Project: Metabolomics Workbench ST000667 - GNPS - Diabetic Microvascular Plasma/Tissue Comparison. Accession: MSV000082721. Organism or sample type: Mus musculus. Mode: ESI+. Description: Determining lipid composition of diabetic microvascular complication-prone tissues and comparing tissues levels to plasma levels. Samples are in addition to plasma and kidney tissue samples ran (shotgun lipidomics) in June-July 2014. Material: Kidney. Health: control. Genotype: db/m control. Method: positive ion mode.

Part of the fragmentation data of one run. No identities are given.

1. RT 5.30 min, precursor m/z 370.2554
strong (>30%): 370.2582 361.2517
medium (5-30%): 162.9483 262.2509 222.0169 180.9607
weak (<5%): 118.9204 353.3478 240.0341 104.1102

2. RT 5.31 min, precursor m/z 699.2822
strong (>30%): 262.2534 680.5448 681.5503
medium (5-30%): 518.5003 256.2711 680.5676 681.5742
weak (<5%): 501.4799

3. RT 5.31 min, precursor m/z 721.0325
strong (>30%): 721.0350
medium (5-30%): 518.4853 680.4338 500.4756
weak (<5%): 184.0741 500.4968 501.4878 690.9811 691.4974 346.0125

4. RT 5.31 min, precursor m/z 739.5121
strong (>30%): 739.5089 545.5024
medium (5-30%): 680.4437 550.5050 680.4144 503.2927
weak (<5%): 184.0753 680.4859 503.3109 556.4776

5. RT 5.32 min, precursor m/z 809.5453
strong (>30%): 624.5048
medium (5-30%): 623.5013 791.5755

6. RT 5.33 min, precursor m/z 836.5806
strong (>30%): 778.5347
medium (5-30%): 836.5835 184.0736

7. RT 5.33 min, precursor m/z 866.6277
strong (>30%): 808.5786
medium (5-30%): 866.6221 184.0740 790.5735
weak (<5%): 807.5691

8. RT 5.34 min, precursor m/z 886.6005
strong (>30%): 828.5496
medium (5-30%): 886.5999 184.0735

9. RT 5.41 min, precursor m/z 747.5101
strong (>30%): 689.5544 184.0747
medium (5-30%): 574.4806 386.2751 362.2428 519.4832 730.5057 729.5579 644.4553

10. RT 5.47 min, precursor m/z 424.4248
strong (>30%): 59.0629 424.4247 364.2581
medium (5-30%): 355.2534 407.3353 239.1499 59.0873 162.9435
weak (<5%): 373.2604

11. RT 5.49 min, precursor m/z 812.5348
strong (>30%): 812.5377 623.5028 754.5372
medium (5-30%): 627.5245 184.0734 671.4944 795.5164 625.5157
weak (<5%): 626.5244 753.4681

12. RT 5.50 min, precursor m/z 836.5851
strong (>30%): 778.5363
medium (5-30%): 651.5262 184.0740 818.6063
